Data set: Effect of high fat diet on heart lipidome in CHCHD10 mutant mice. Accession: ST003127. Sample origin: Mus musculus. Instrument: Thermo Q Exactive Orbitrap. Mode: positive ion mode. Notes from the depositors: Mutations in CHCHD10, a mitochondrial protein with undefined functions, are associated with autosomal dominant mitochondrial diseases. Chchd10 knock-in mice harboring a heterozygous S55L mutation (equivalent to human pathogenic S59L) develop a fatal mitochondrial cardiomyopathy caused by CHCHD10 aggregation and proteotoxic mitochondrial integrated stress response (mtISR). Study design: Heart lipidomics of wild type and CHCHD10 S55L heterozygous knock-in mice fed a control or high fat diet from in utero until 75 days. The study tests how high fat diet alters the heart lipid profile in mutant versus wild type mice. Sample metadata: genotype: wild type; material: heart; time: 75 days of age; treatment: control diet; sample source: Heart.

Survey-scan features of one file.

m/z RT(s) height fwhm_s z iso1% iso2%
1045.6222 321 1.2e6 9 - - -
363.2883 321 3.7e5 6 - - -
1063.6686 322 1.2e6 9 1 65 24
810.5990 322 9.4e5 5 - - -
1089.5866 322 2.9e5 6 1 73 -
376.2579 322 2.2e5 8 - - -
806.5672 323 1.8e6 3 1 53 -
512.3334 323 6.7e5 6 - - -
492.3669 323 4.7e5 10 1 48 -
1085.6496 323 4.2e5 7 1 48 -
399.2492 323 3.8e5 7 - - -
1062.6557 323 2.4e5 10 - - -
1137.6814 323 2.2e5 7 - - -
592.3361 324 3.3e6 8 1 33 5
1067.6039 324 1.0e6 9 1 49 -
1046.6259 324 5.9e5 7 1 46 -
482.3232 324 5.9e5 7 - - -
1070.6241 324 5.8e5 5 - - -
1043.6042 324 3.9e5 5 - - -
1117.6171 324 2.6e5 6 - - -
572.3331 325 1.6e6 7 - - -
608.3106 325 1.6e6 8 1 37 -
1027.5749 325 1.2e6 7 1 69 -
540.2483 325 8.5e5 7 1 27 -
366.3354 325 5.8e5 7 - - -
1049.5561 325 5.5e5 6 1 62 -
1021.6218 325 4.7e5 5 - - -
584.2953 325 3.4e5 7 - - -
632.3306 325 3.3e5 6 - - -
279.1583 325 2.7e5 8 - - -
1071.5387 325 2.4e5 7 - - -
580.4394 325 2.4e5 8 - - -
524.2735 327 4.1e6 8 1 28 -
361.2726 327 2.1e6 7 1 22 -
452.2758 327 1.3e6 8 1 22 -
1003.5752 327 5.2e5 5 1 49 -
508.2812 327 3.6e5 8 - - -
1025.5572 327 3.3e5 5 - - -
556.2941 327 2.9e5 11 - - -
554.2863 328 3.8e6 7 - - -
546.2558 328 7.3e5 8 1 33 -
576.2682 328 7.0e5 6 - - -
536.4143 328 2.4e5 6 - - -
655.3145 330 3.4e5 8 1 33 -
316.2472 330 2.2e5 5 - - -
282.2782 331 4.2e6 7 1 19 -
300.2888 331 2.5e6 7 1 19 -
281.2943 331 4.9e5 7 - - -
766.5284 331 2.5e5 6 - - -
595.2843 331 2.2e5 9 - - -
555.2904 332 1.3e6 12 - - -
573.3023 332 5.3e5 7 1 41 -
1087.6696 332 2.4e5 6 - - -
600.2794 332 2.3e5 11 - - -
1039.6690 334 2.3e6 5 1 53 19
303.2309 334 1.6e6 7 1 20 -
479.2954 334 1.4e6 7 1 12 -
1061.6523 334 9.6e5 5 1 52 -
337.2726 334 9.5e5 7 1 11 -
627.2981 334 6.1e5 8 1 46 -
604.2901 334 5.6e5 8 - - -
502.3274 334 5.6e5 7 1 34 -
610.3086 334 5.4e5 8 1 30 -
598.3478 334 3.7e5 7 - - -
862.5545 334 3.5e5 5 - - -
1044.6083 334 2.8e5 6 - - -
468.3888 334 2.7e5 7 - - -
528.3081 335 2.3e6 7 1 27 8
586.3484 335 1.3e6 7 1 35 -
468.3675 335 7.2e5 12 - - -
550.2889 335 3.3e5 7 - - -
662.2790 335 3.2e5 9 - - -
675.4438 335 2.6e5 6 - - -
343.2236 335 2.3e5 9 - - -
722.5034 336 2.3e5 6 1 46 -
482.3230 337 3.8e6 8 1 26 6
450.3565 337 7.7e5 7 - - -
530.2860 337 7.2e5 7 1 33 -
834.5999 337 4.0e5 5 - - -
678.4764 337 2.9e5 11 - - -
398.3255 338 1.4e6 8 1 22 -
474.3572 338 5.2e5 8 1 30 -
284.3303 339 2.1e6 7 1 20 -
581.3071 341 1.2e6 7 1 27 -
599.3176 341 7.6e5 7 1 36 -
584.3103 341 5.2e5 7 1 31 -
621.3001 341 4.9e5 8 1 33 -
298.3461 342 5.2e5 7 1 23 -
758.0284 342 2.9e5 5 - - -
677.3138 342 2.6e5 7 - - -
634.4508 342 2.2e5 13 1 56 -
608.3098 343 2.6e6 7 1 31 -
339.2885 343 2.4e6 8 1 24 3
500.2736 343 1.6e6 8 1 27 -
533.2837 343 7.3e5 8 1 29 5
511.3024 343 6.0e5 7 1 31 -
562.3489 343 5.8e5 7 1 36 12
522.2558 343 4.1e5 7 1 25 -
555.2660 343 2.4e5 7 - - -
552.3425 343 2.4e5 5 - - -
